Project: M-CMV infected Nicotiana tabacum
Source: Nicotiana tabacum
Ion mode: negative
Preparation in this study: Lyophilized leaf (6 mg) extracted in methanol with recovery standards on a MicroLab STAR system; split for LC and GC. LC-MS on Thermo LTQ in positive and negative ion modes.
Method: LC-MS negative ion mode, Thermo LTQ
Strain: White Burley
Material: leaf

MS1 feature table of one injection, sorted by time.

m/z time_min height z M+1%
555.5 5.04 1.1e3 - -
649.4 5.04 1.0e3 - -
685.3 5.04 9.8e2 - -
743.4 5.04 9.2e2 - -
576.6 5.04 8.4e2 - -
572.4 5.04 7.6e2 - -
619.4 5.04 7.6e2 - -
575.4 5.04 7.4e2 - -
648.5 5.04 7.1e2 - -
775.2 5.04 6.8e2 - -
716.6 5.04 6.4e2 - -
516.2 5.04 5.5e2 - -
429.1 5.05 4.2e3 - -
307.3 5.05 4.1e3 - -
314.4 5.05 3.4e3 - -
474.6 5.05 2.5e3 - -
605.4 5.05 2.3e3 - -
603.5 5.05 2.1e3 - -
394.3 5.05 1.3e3 - -
528.3 5.05 1.2e3 - -
462.5 5.05 1.0e3 - -
669.4 5.05 1.0e3 - -
630.5 5.05 1.0e3 - -
705.4 5.05 9.8e2 - -
565.3 5.05 9.3e2 - -
656.5 5.05 9.2e2 - -
643.4 5.05 9.1e2 1 64
641.5 5.05 7.7e2 - -
422.6 5.05 7.0e2 - -
240.3 5.05 6.8e2 - -
142.2 5.05 6.2e2 - -
622.6 5.05 1.4e3 - -
534.5 5.05 1.3e3 - -
160.2 5.05 1.1e3 - -
861.4 5.05 1.0e3 - -
745.4 5.05 9.4e2 - -
432.2 5.06 3.9e3 - -
446.3 5.06 3.4e3 - -
280.3 5.06 2.8e3 - -
527.3 5.06 1.5e3 - -
168.1 5.06 1.3e3 - -
729.1 5.06 1.2e3 - -
663.4 5.06 9.7e2 - -
589.4 5.06 9.6e2 - -
548.5 5.06 8.4e2 - -
498.4 5.06 8.0e2 - -
540.5 5.06 6.5e2 - -
765.5 5.06 6.1e2 - -
224.3 5.06 5.5e2 - -
247.1 5.07 5.3e3 - -
287.3 5.07 2.8e3 1 30
712.6 5.07 1.4e3 - -
620.9 5.07 1.2e3 - -
601.4 5.07 9.8e2 - -
750.7 5.07 9.7e2 - -
486.4 5.07 9.2e2 - -
582.4 5.07 8.5e2 - -
560.5 5.07 8.3e2 - -
664.4 5.07 7.2e2 - -
588.5 5.07 6.0e2 - -
662.4 5.07 5.9e2 - -
786.5 5.07 5.8e2 - -
109.0 5.08 2.6e3 - -
372.3 5.08 1.4e3 - -
591.4 5.08 1.1e3 - -
652.5 5.08 1.1e3 - -
566.5 5.08 1.1e3 - -
434.4 5.08 1.0e3 - -
807.2 5.08 9.7e2 - -
695.1 5.08 9.2e2 - -
709.4 5.08 9.1e2 - -
777.5 5.08 8.9e2 1 78
261.2 5.08 6.1e2 - -
593.2 5.09 4.6e3 1 43
387.3 5.09 2.8e3 1 33
577.3 5.09 1.8e3 - -
871.4 5.09 1.7e3 - -
488.4 5.09 1.4e3 - -
592.5 5.09 1.0e3 - -
490.5 5.09 1.0e3 - -
737.5 5.09 9.2e2 - -
698.2 5.09 8.2e2 - -
499.3 5.09 2.7e3 1 47
501.3 5.09 2.4e3 - -
485.4 5.09 2.3e3 - -
390.3 5.09 1.4e3 - -
674.5 5.09 1.4e3 - -
651.5 5.09 1.3e3 - -
689.4 5.09 1.2e3 - -
392.2 5.09 1.0e3 - -
657.5 5.09 9.4e2 - -
813.5 5.09 9.0e2 - -
687.4 5.09 9.0e2 - -
504.6 5.09 7.8e2 - -
753.7 5.09 7.5e2 - -
419.3 5.10 2.4e3 1 36
440.4 5.10 2.2e3 - -
545.4 5.10 2.0e3 - -
408.4 5.10 1.8e3 - -
340.4 5.10 1.5e3 - -
546.6 5.10 1.4e3 - -
514.4 5.10 1.2e3 - -
553.4 5.10 1.1e3 - -
525.4 5.10 1.1e3 - -
245.2 5.10 8.0e2 - -
727.5 5.10 7.9e2 - -
612.4 5.10 6.5e2 - -
319.4 5.11 4.3e3 - -
426.3 5.11 2.2e3 - -
464.5 5.11 1.2e3 - -
364.4 5.11 1.2e3 - -
870.5 5.11 1.2e3 - -
507.5 5.11 1.1e3 - -
547.5 5.11 1.1e3 - -
515.4 5.11 1.0e3 - -
700.6 5.11 8.3e2 - -
480.5 5.11 7.6e2 - -
322.3 5.12 3.9e3 - -
330.7 5.12 3.9e3 - -
410.4 5.12 3.3e3 - -
794.4 5.12 2.6e3 - -
621.4 5.12 2.3e3 - -
646.8 5.12 1.4e3 - -
583.4 5.12 1.2e3 - -
459.4 5.12 1.2e3 - -
662.8 5.12 9.5e2 - -
637.5 5.12 8.3e2 - -
558.5 5.12 8.0e2 - -
327.4 5.13 4.1e3 - -
237.3 5.13 2.7e3 - -
435.4 5.13 1.7e3 - -
624.6 5.13 1.5e3 - -
175.1 5.13 1.4e3 - -
902.3 5.13 1.2e3 - -
360.4 5.13 1.1e3 - -
602.6 5.13 1.0e3 - -
442.5 5.13 9.1e2 - -
230.1 5.13 8.6e2 - -
615.4 5.13 7.4e2 - -
610.5 5.13 7.4e2 - -
206.4 5.13 2.9e3 - -
377.3 5.13 2.3e3 - -
389.3 5.13 1.7e3 - -
508.5 5.13 1.3e3 - -
837.3 5.13 1.2e3 - -
530.5 5.13 9.2e2 - -
468.7 5.13 8.7e2 - -
924.0 5.13 8.3e2 - -
534.4 5.13 7.7e2 - -
587.5 5.13 7.4e2 - -
779.5 5.13 7.1e2 - -
780.5 5.13 6.7e2 - -
699.3 5.14 4.7e3 - -
392.4 5.14 3.2e3 - -
498.3 5.14 1.4e3 - -
623.5 5.14 1.2e3 - -
288.3 5.15 2.6e3 - -
621.2 5.15 2.4e3 - -
306.4 5.15 1.5e3 - -
728.5 5.15 1.1e3 - -
289.3 5.15 1.0e3 - -
839.5 5.15 9.6e2 - -
259.2 5.15 8.6e2 - -
814.4 5.15 7.0e2 - -
579.3 5.16 3.7e3 - -
421.4 5.16 3.0e3 1 32
802.3 5.16 2.7e3 - -
606.6 5.16 2.1e3 - -
881.7 5.16 1.8e3 - -
925.1 5.16 1.5e3 - -
628.7 5.16 1.3e3 - -
655.5 5.16 1.3e3 - -
866.1 5.16 1.2e3 - -
544.5 5.16 1.1e3 - -
555.4 5.16 9.5e2 - -
222.3 5.16 8.5e2 - -
551.3 5.16 2.8e3 - -
378.3 5.16 2.7e3 - -
444.3 5.16 2.1e3 - -
272.4 5.16 1.4e3 - -
653.5 5.16 1.1e3 - -
644.5 5.16 9.5e2 - -
642.6 5.16 9.0e2 - -
919.3 5.16 7.2e2 - -
617.4 5.16 7.0e2 - -
418.4 5.17 2.9e3 - -
646.6 5.17 1.4e3 - -
390.3 5.17 1.1e3 - -
707.6 5.17 1.0e3 - -
381.3 5.18 4.5e3 - -
902.9 5.18 1.7e3 - -
556.4 5.18 1.6e3 - -
453.4 5.18 1.3e3 - -
509.3 5.18 1.2e3 - -
705.5 5.18 1.1e3 - -
589.6 5.18 1.1e3 - -
923.7 5.18 1.0e3 - -
304.3 5.18 9.2e2 - -
614.5 5.18 7.8e2 - -
265.4 5.19 3.0e3 - -
